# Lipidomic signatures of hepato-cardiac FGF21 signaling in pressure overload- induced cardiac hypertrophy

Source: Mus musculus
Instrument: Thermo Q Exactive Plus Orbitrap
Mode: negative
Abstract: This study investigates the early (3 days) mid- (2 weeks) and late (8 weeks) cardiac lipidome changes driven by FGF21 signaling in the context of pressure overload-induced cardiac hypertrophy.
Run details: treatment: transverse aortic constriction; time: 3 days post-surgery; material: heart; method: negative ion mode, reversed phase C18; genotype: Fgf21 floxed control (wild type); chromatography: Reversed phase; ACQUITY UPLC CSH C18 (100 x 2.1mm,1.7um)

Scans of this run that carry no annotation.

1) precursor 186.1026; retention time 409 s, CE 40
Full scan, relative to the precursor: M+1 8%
	186.103   100
	170.071   14
	99.924   6
	145.076   5
	97.930   4
	116.994   4
	166.992   3
	92.994   3

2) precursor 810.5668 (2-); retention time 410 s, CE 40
	750.546   100
	279.232   38
	301.217   21
	466.331   6
	723.505   4
	257.228   3
	152.995   3
	377.247   3
	1119.777   3
	225.788   2
	352.023   2
	933.592   2
	517.298   2

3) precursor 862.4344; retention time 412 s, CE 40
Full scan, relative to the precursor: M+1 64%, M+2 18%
	78.957   100
	862.432   44
	196.894   38
	99.924   30
	255.233   29
	179.891   24
	518.200   18
	802.388   17
	115.920   16
	844.427   14
	152.995   13
	141.959   9
	536.211   7
	180.899   6

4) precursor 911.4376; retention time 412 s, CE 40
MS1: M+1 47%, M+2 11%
	78.957   100
	555.202   53
	511.214   25
	819.432   24
	196.038   14
	527.208   13
	270.967   11
	627.204   11
	862.065   8
	255.234   8
	194.022   8
	453.287   7
	256.236   7
	543.339   7

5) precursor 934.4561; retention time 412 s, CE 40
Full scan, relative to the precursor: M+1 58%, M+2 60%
	196.894   100
	78.957   73
	830.419   32
	98.948   23
	283.264   22
	179.891   17
	99.924   15
	115.919   11
	114.948   10
	152.995   8
	141.959   8
	544.216   7
	321.190   7
	419.260   7

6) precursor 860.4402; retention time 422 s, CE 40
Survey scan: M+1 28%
	78.958   100
	255.233   43
	309.280   42
	152.995   33
	860.446   33
	445.272   31
	177.897   30
	97.930   24
	194.900   21
	516.205   21
	113.925   21
	800.398   20
	842.429   17
	139.964   14

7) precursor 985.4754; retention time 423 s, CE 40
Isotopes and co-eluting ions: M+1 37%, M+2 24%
	98.948   100
	78.957   95
	985.480   74
	196.894   41
	179.891   34
	115.919   30
	967.476   25
	99.924   22
	116.927   22
	180.899   15
	283.263   12
	266.038   11
	246.013   10
	810.584   10

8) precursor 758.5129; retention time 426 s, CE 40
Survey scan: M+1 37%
	327.234   100
	78.957   29
	283.242   25
	448.282   25
	758.522   25
	455.654   11
	575.328   11
	216.847   9
	171.123   9
	180.191   9

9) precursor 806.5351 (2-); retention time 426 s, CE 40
	806.535   100
	329.249   41
	303.232   13
	965.888   8
	706.352   6
	162.462   6
	774.510   6
	357.822   6
	494.301   5
	198.875   5
	326.156   5
	297.477   5

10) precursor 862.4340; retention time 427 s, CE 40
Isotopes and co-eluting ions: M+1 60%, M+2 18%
	78.957   100
	196.894   42
	862.421   39
	255.233   36
	99.924   28
	179.891   24
	518.198   22
	802.388   19
	152.995   18
	844.426   17
	115.919   16
	141.959   11
	281.250   9
	180.899   8

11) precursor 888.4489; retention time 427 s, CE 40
	78.957   100
	284.267   21
	283.264   18
	152.995   17
	96.968   17
	196.894   15
	241.012   15
	281.249   11
	179.891   10
	285.271   10
	99.924   10
	544.215   9
	243.017   8
	242.015   8

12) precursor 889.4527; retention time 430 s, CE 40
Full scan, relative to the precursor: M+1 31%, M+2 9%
	78.957   100
	196.894   33
	179.891   23
	281.248   22
	99.924   20
	871.445   18
	152.995   18
	545.214   17
	829.412   17
	115.919   12
	544.218   11
	282.253   10
	197.895   9
	141.959   6

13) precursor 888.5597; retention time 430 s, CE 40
	78.957   100
	196.894   38
	99.924   31
	179.891   26
	281.248   25
	888.571   22
	544.215   16
	870.440   15
	115.919   14
	828.409   14
	152.995   13
	141.959   9
	180.899   6
	114.948   6

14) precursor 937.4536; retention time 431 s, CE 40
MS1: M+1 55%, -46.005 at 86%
	78.958   100
	581.216   40
	845.447   25
	196.038   20
	281.250   16
	537.228   11
	140.010   10
	553.229   9
	779.383   9
	194.022   7
	155.901   7
	72.890   7

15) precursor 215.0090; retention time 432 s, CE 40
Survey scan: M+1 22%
	215.010   100
	144.008   13
	194.987   7
	166.992   7
	70.071   3
	116.994   3
	130.994   3
	128.994   3
	195.005   2
	81.957   2
	175.000   2
	113.961   2

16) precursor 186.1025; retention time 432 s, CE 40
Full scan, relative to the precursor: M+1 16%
	186.103   100
	170.072   14
	166.992   8
	116.994   6
	117.135   5
	70.988   5
	139.138   5
	134.016   5

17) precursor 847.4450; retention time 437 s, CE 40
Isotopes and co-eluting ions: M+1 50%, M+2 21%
	847.445   100
	78.957   64
	115.919   22
	196.894   22
	179.891   18
	116.927   18
	255.234   13
	152.995   11
	99.924   10
	98.948   10
	281.247   9
	756.395   9
	78.962   8
	180.901   8

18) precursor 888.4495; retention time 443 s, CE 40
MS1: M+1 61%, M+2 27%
	78.957   100
	98.948   84
	196.894   50
	888.452   43
	281.249   37
	179.891   36
	99.925   30
	544.216   23
	870.433   19
	115.919   18
	397.876   17
	98.030   14
	687.540   13
	141.959   13

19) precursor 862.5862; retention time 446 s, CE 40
	78.958   100
	283.266   33
	802.569   31
	279.233   29
	241.013   25
	96.968   20
	284.270   19
	152.995   19
	280.236   18
	328.236   17
	327.233   13
	223.001   6
	582.314   6
	419.255   5

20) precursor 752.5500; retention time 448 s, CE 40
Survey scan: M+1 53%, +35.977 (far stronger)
	281.249   100
	752.552   73
	255.233   57
	78.957   19
	158.026   11
	680.588   7
	320.875   6
	152.995   5
	254.269   5
	103.105   5
	83.011   4
	98.965   4

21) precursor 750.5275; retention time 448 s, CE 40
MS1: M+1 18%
	750.529   100
	282.252   62
	283.255   44
	281.248   40
	78.957   35
	256.237   29
	255.234   29
	152.995   20
	284.257   12
	153.999   9
	74.045   7
	118.069   6

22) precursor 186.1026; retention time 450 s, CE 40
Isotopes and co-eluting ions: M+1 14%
	186.103   100
	170.072   17
	142.898   6
	116.995   6
	158.892   5
	92.994   4
	145.076   3
	125.095   3
	166.993   3
	97.930   3
	68.994   3
	143.178   3
	50.023   2

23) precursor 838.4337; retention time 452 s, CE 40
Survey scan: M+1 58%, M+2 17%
	78.957   100
	838.433   51
	196.894   36
	255.233   34
	99.924   32
	179.892   27
	152.995   23
	778.572   23
	778.395   22
	751.522   21
	820.426   16
	115.920   14
	283.265   13
	114.948   13

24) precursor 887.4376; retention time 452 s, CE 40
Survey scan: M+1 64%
	78.957   100
	555.202   57
	795.430   23
	511.210   21
	603.205   21
	196.037   14
	270.968   12
	255.234   10
	363.436   9
	186.121   9
	527.203   9
	452.277   9
	453.287   8
	451.063   7

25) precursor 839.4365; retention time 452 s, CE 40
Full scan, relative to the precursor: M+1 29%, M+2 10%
	78.958   100
	839.430   59
	196.895   36
	255.233   27
	179.891   24
	99.924   23
	779.394   21
	152.995   20
	764.894   18
	821.434   15
	197.894   13
	323.370   11
	77.062   11
	141.958   11

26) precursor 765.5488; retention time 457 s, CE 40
	255.233   100
	329.249   91
	330.253   84
	78.958   59
	256.237   57
	241.218   36
	705.529   36
	303.233   35
	304.236   25
	242.222   21
	281.248   17
	140.011   17
	282.253   11
	196.038   9

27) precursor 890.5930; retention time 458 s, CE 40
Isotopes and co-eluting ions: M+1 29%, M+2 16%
	830.576   100
	327.233   94
	295.266   73
	98.948   66
	78.957   52
	488.197   17
	283.245   17
	772.494   16
	145.905   16
	216.793   14

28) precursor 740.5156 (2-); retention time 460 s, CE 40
	740.517   100
	304.236   52
	256.237   37
	303.233   36
	255.233   28
	305.239   26
	257.239   8
	140.011   8
	453.281   5
	454.283   4
	260.247   4
	196.037   3
	1081.872   2
	757.031   2

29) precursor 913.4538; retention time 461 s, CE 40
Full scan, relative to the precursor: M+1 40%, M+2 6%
	78.957   100
	581.219   28
	821.441   23
	555.204   16
	196.037   12
	152.995   11
	270.967   9
	281.250   8
	509.196   7
	629.224   7
	170.890   7
	140.010   7
	252.955   6
	527.198   6

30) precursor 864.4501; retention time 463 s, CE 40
	78.958   100
	804.562   98
	327.234   89
	269.249   65
	864.447   60
	196.895   39
	99.924   25
	179.891   24
	281.248   24
	804.406   23
	115.919   20
	846.445   18
	152.995   17
	283.244   16

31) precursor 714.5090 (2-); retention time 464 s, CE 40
	279.233   100
	255.233   83
	714.511   70
	281.248   19
	253.217   19
	140.010   8
	255.259   5
	535.409   3
	173.698   3
	237.514   3
	196.037   3
	188.556   3
	913.396   3
	251.679   3

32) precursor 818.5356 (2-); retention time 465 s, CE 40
	403.263   100
	267.270   98
	731.503   96
	421.274   23
	355.267   19
	255.234   19
	768.558   14
	265.253   9
	152.995   8
	627.773   7
	551.009   7
	914.159   6
	281.247   6
	590.827   6

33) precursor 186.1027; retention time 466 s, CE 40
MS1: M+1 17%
	186.103   100
	170.071   22
	145.076   7
	142.897   3
	116.994   3
	92.994   3
	99.924   3
	125.095   2
	166.966   2

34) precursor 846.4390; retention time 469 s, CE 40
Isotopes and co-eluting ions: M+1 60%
	78.957   100
	196.894   58
	846.438   47
	502.203   33
	179.892   32
	99.925   30
	239.239   24
	828.429   20
	115.919   17
	786.399   15
	375.231   12
	114.948   11
	520.219   8
	180.900   7

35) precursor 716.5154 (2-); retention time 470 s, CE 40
	716.516   100
	280.236   71
	279.233   57
	255.233   42
	256.236   38
	281.239   36
	257.239   18
	140.010   9
	1385.766   4
	434.981   3
	586.560   3
	343.186   3
	464.506   3
	137.247   3

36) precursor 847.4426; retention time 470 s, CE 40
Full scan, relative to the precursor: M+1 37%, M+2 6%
	78.958   100
	847.443   47
	196.894   41
	829.441   21
	179.891   21
	787.402   17
	99.924   16
	115.919   14
	239.238   14
	502.201   13
	503.208   10
	375.228   8
	197.894   8
	69.888   7

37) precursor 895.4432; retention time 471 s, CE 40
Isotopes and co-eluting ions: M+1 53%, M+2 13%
	78.958   100
	539.206   53
	803.434   27
	511.212   24
	495.217   17
	187.892   13
	493.198   12
	436.282   10
	139.907   7
	805.445   6
	180.898   5
	736.493   5
	527.203   5
	790.723   5

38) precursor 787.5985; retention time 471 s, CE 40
	78.958   100
	727.579   48
	700.504   25
	152.995   21
	283.265   20
	284.267   17
	168.043   15
	419.257   11
	420.261   9
	279.233   8
	280.235   6
	438.272   4
	437.269   3
	699.503   3

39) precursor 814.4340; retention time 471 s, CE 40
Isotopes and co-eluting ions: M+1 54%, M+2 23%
	78.957   100
	814.431   75
	327.234   47
	196.894   44
	279.233   40
	255.234   38
	99.924   30
	307.264   24
	754.392   21
	115.919   21
	746.523   20
	179.891   18
	141.959   14
	283.244   13

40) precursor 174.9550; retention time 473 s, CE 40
	146.960   100
	118.965   63
	154.992   9
	174.955   6
	119.938   3

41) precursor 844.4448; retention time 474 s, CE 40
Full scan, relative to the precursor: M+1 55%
	78.957   100
	844.442   47
	194.900   45
	97.930   37
	177.897   30
	500.209   28
	784.399   26
	239.239   23
	139.964   16
	826.444   15
	178.905   13
	375.232   12
	457.854   10
	689.715   10

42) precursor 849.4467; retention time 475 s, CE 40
	78.957   100
	849.448   31
	327.233   20
	196.894   16
	831.436   15
	328.237   14
	504.206   13
	152.995   13
	99.924   11
	297.280   11
	762.523   10
	197.895   10
	283.267   9
	198.893   9

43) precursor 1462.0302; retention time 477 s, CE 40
	279.233   100
	747.519   95
	746.516   93
	714.510   62
	327.233   60
	715.513   57
	255.233   42
	280.237   24
	328.238   21
	436.286   20
	140.011   13
	196.038   12
	283.242   12
	256.237   11

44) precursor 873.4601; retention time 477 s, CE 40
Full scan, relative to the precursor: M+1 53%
	873.461   100
	78.957   85
	196.895   36
	179.891   29
	115.919   24
	116.927   23
	855.454   15
	283.263   13
	504.410   11
	467.537   11
	178.883   11
	236.925   10
	417.960   10
	508.060   10

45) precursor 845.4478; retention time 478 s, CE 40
	78.957   100
	845.452   52
	194.900   51
	97.930   37
	177.897   36
	827.435   18
	113.925   18
	500.210   16
	239.239   15
	828.853   14
	73.056   13
	139.965   12
	59.933   12
	64.064   11

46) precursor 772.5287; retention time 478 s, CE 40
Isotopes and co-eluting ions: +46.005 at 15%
	327.233   100
	772.531   40
	78.958   34
	283.243   30
	462.302   19
	329.250   10
	332.775   7
	152.951   6
	121.023   6

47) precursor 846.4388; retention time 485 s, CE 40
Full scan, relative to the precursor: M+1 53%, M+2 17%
	78.957   100
	196.894   50
	846.439   41
	99.924   32
	179.891   31
	502.204   27
	239.238   21
	786.395   18
	115.919   17
	828.431   17
	375.231   12
	180.899   11
	141.959   9
	114.948   8

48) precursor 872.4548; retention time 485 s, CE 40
	78.957   100
	196.894   58
	872.454   46
	179.891   37
	528.219   36
	99.924   35
	812.411   22
	854.447   21
	115.919   18
	265.254   15
	401.249   13
	180.899   11
	141.959   10
	114.948   7

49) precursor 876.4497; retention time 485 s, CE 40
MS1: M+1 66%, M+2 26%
	78.957   100
	876.452   50
	196.894   45
	179.891   31
	99.925   26
	269.249   25
	858.435   25
	816.411   21
	532.216   18
	115.919   16
	152.995   14
	141.959   13
	114.948   9
	180.900   7

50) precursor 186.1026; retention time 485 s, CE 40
	186.103   100
	170.072   23
	145.076   7
	142.897   7
	116.994   5
	59.029   4

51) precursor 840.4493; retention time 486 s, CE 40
	303.233   100
	780.555   77
	269.249   57
	78.957   32
	840.446   18
	494.329   11
	780.411   10
	196.894   8
	279.233   8
	281.248   8
	115.919   7
	179.891   5
	99.925   5
	152.995   4

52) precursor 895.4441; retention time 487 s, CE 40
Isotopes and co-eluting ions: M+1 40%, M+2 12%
	78.957   100
	539.207   56
	803.439   30
	511.210   29
	495.216   17
	436.285   15
	437.285   14
	493.202   13
	187.892   13
	331.659   8
	106.058   8
	355.344   8
	636.791   7
	329.025   7

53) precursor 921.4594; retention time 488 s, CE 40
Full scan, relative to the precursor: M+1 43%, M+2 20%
	78.957   100
	565.221   39
	537.228   21
	829.455   21
	187.892   13
	462.299   13
	521.227   11
	535.211   10
	155.902   9
	463.306   8
	519.220   7
	390.210   7
	214.940   7
	413.801   7

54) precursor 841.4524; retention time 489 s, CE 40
	781.557   100
	303.233   79
	78.957   63
	304.236   59
	269.249   49
	841.450   49
	270.252   27
	781.411   18
	196.894   17
	281.250   13
	115.919   13
	823.445   11
	495.330   10
	152.995   8

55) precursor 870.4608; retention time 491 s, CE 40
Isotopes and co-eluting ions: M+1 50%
	78.957   100
	194.900   48
	870.471   42
	177.896   25
	526.224   23
	852.455   21
	97.930   19
	113.925   17
	810.422   16
	96.959   15
	497.401   11
	401.249   10
	114.932   10
	645.337   10

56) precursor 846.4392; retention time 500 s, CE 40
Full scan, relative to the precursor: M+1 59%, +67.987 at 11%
	78.958   100
	196.894   62
	99.924   43
	179.891   34
	828.436   28
	502.204   23
	151.107   19
	70.052   19
	219.117   18
	490.006   18
	239.238   18
	730.584   17
	219.923   17
	145.867   17

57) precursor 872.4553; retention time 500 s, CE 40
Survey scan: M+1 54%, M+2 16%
	78.957   100
	196.894   49
	872.452   41
	179.891   34
	528.219   32
	99.924   31
	115.919   29
	812.414   18
	854.446   18
	401.248   12
	180.899   10
	141.959   10
	265.253   10
	114.948   8

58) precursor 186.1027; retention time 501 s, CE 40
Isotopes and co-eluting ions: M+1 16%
	186.103   100
	170.072   17
	99.924   6
	116.995   5
	145.076   4
	115.919   4
	142.897   3
	97.930   3
	92.994   2
	162.212   2

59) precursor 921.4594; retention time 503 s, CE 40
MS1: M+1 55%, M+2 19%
	78.957   100
	565.223   54
	829.449   23
	537.228   17
	521.234   15
	139.907   14
	519.221   11
	535.216   10
	187.892   9
	170.888   8
	553.223   8
	196.039   7
	188.900   6
	140.010   6

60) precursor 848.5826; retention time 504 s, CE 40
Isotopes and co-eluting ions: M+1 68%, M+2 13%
	788.560   100
	327.234   96
	78.957   92
	478.332   21
	297.280   20
	283.242   17
	152.995   16
	99.924   13
	196.894   12
	179.892   12
	115.919   10
	433.274   10
	830.461   9
	68.940   8

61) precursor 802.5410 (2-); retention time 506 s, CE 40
	742.542   100
	279.233   95
	802.543   59
	255.233   43
	327.233   32
	295.264   26
	283.244   11
	480.311   6
	492.310   6
	281.248   4
	168.043   4
	752.570   4
	586.778   3
	1123.800   3

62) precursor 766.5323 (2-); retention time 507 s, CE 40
	766.535   100
	307.264   58
	279.233   31
	302.221   16
	301.216   13
	284.267   13
	283.263   11
	330.252   9
	140.011   8
	303.223   8
	255.234   7
	256.236   7
	196.037   6
	331.255   6

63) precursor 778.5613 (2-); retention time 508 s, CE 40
	255.233   100
	718.542   74
	329.249   29
	303.231   7
	466.334   5
	168.042   4
	480.308   2
	269.250   2
	224.068   2

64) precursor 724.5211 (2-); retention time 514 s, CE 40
	724.521   100
	304.236   61
	303.232   41
	305.239   34
	437.286   9
	196.036   7
	140.010   5
	438.287   5
	259.243   5
	260.247   4
	1227.104   3
	1168.492   3
	139.889   3

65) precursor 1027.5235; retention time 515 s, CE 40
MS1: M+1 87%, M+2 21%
	149.936   100
	90.932   94
	91.930   91
	193.926   70
	90.922   60
	107.925   41
	89.924   19
	192.928   14
	109.941   14
	108.933   11
	147.920   10
	896.123   10
	686.850   10
	889.605   9

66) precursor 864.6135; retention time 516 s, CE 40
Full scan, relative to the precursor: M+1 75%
	804.592   100
	329.249   79
	78.958   26
	757.533   17
	91.021   16
	693.030   14
	650.829   14
	478.493   14
	137.148   13
	73.899   12
	91.048   12

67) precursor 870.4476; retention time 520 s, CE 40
	78.957   100
	436.282   66
	538.211   19
	327.235   19
	818.566   14
	196.038   13
	283.266   13
	868.041   10
	284.269   9
	140.011   9
	328.234   9
	161.942   7

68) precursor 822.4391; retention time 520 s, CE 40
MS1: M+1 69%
	78.958   100
	822.439   67
	179.891   46
	196.896   32
	239.239   27
	502.201   24
	115.919   23
	114.948   23
	99.924   22
	141.959   21
	804.430   20
	480.506   17
	389.998   17

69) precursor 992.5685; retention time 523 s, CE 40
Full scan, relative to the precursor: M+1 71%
	115.919   100
	158.974   26
	99.924   2

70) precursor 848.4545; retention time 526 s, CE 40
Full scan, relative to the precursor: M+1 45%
	78.957   100
	196.894   47
	848.455   42
	788.414   30
	179.892   26
	99.924   22
	375.230   20
	502.205   18
	801.533   14
	115.919   14
	239.239   14
	788.265   13
	141.959   12
	256.734   11

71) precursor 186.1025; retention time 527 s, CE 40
	186.103   100
	170.072   20
	116.995   6
	158.893   6
	145.076   6
	129.152   4
	88.955   4

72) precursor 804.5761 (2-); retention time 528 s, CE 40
	744.557   100
	281.248   90
	255.233   41
	804.572   6
	168.042   4
	1578.059   4
	159.376   3
	556.409   3
	410.169   3
	702.112   3
	121.764   3
	132.880   2

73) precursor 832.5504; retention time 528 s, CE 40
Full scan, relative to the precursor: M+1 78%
	327.233   100
	832.554   85
	98.948   69
	78.957   41
	283.243   27
	726.515   10
	251.715   9
	103.904   9

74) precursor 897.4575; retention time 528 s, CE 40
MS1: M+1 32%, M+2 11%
	78.957   100
	539.211   37
	511.213   22
	805.455   20
	495.215   18
	155.902   14
	493.205   9
	170.889   8
	148.162   7
	262.272   7
	294.722   7
	769.249   7
	119.984   6
	117.837   6

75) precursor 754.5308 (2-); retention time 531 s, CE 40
	754.530   100
	304.236   48
	303.233   38
	270.252   30
	269.249   24
	305.241   20
	279.233   16
	831.037   8
	271.256   8
	1119.838   8
	321.948   8
	537.055   8
	160.852   7
	310.990   7

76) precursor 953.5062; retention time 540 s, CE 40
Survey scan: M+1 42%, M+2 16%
	149.935   100
	91.930   85
	90.932   68
	193.926   51
	90.922   46
	107.925   28
	93.945   22
	89.924   16
	192.928   15
	109.941   13
	315.026   10
	538.144   9
	684.845   9
	845.465   9

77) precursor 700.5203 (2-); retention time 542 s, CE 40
	700.521   100
	280.236   77
	279.233   60
	281.239   37
	196.037   6
	437.285   5
	328.957   4
	438.290   4
	816.347   4
	287.284   4
	140.010   4
	195.656   3
	1009.857   3
	655.450   3

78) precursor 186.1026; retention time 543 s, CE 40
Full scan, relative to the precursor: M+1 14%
	186.103   100
	170.072   20
	116.995   7
	142.897   7
	145.076   6
	99.924   5
	158.892   5
	92.994   4
	113.925   3
	166.992   3
	116.133   3

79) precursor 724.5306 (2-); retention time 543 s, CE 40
	724.529   100
	303.232   92
	438.298   16
	420.288   6
	140.010   5
	304.237   5
	259.244   5
	355.214   5
	1184.868   5
	182.183   4
	592.257   4
	566.816   4
	310.845   4
	103.629   4

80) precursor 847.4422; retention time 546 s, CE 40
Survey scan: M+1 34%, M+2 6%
	78.958   100
	539.207   74
	755.430   37
	511.211   23
	495.213   22
	493.203   14
	139.906   9
	578.541   8
	805.031   8
	279.234   8
	155.902   7
	512.110   7
	413.682   7
	165.948   6

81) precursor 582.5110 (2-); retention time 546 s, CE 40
	536.505   100
	280.265   23
	237.223   18
	1121.937   13
	222.842   12
	146.906   12
	910.810   12
	224.601   11
	734.400   11
	830.577   11
	431.076   10
	255.234   10
	136.506   10
	371.045   10

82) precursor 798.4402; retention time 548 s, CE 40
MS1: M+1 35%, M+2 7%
	78.957   100
	798.441   87
	196.894   49
	279.233   32
	179.892   25
	738.404   24
	239.239   20
	99.924   19
	115.919   14
	779.245   14
	417.429   13
	607.826   13
	428.726   13
	752.936   13

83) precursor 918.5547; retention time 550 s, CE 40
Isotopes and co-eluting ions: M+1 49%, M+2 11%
	115.919   100
	158.974   30
	116.927   3
	99.924   3
	94.973   2
	909.955   2
	296.674   2

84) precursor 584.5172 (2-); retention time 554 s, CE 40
	538.513   100
	1051.654   18
	910.916   17
	130.752   15
	394.196   15
	189.450   14
	428.673   14
	595.524   14
	335.095   13
	236.903   13
	276.488   13

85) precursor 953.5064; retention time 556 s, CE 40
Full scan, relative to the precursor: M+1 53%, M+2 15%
	149.936   100
	91.930   90
	90.932   77
	193.927   68
	90.922   53
	107.925   36
	109.940   31
	192.928   25
	93.946   19
	89.924   16
	245.163   14
	83.876   11
	186.070   10

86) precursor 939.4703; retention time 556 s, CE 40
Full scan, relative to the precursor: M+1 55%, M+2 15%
	78.957   100
	583.237   40
	847.461   20
	196.037   17
	539.241   12
	283.265   11
	627.207   9
	555.239   8
	515.170   8
	481.312   7
	868.447   7
	230.141   6
	152.995   6
	194.022   6

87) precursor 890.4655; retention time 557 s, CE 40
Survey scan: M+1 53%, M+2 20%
	78.957   100
	196.894   60
	890.462   59
	283.265   46
	179.892   42
	99.924   38
	115.919   31
	546.227   21
	152.995   20
	872.463   19
	141.959   15
	830.421   14
	180.899   12
	870.976   11

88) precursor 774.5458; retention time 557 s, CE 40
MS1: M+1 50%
	329.249   100
	774.549   55
	78.958   44
	303.233   36
	462.296   13
	488.311   10
	416.710   10
	115.111   9
	544.249   9
	302.323   8
	287.027   8

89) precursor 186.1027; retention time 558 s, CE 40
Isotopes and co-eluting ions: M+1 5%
	186.103   100
	170.071   18
	116.994   6
	166.992   4
	99.924   4
	70.060   3
	142.897   3

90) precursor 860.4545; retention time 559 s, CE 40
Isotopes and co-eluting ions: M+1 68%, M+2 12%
	78.957   100
	196.894   62
	860.458   56
	516.218   37
	179.891   35
	99.924   34
	842.450   23
	115.919   18
	100.945   16
	253.252   14
	180.900   12
	191.223   12
	575.207   12
	490.532   12

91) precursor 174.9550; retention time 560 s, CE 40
	146.960   100
	118.965   56
	154.992   13
	126.999   4
	174.955   4
	90.970   3
	98.967   2
	55.976   2
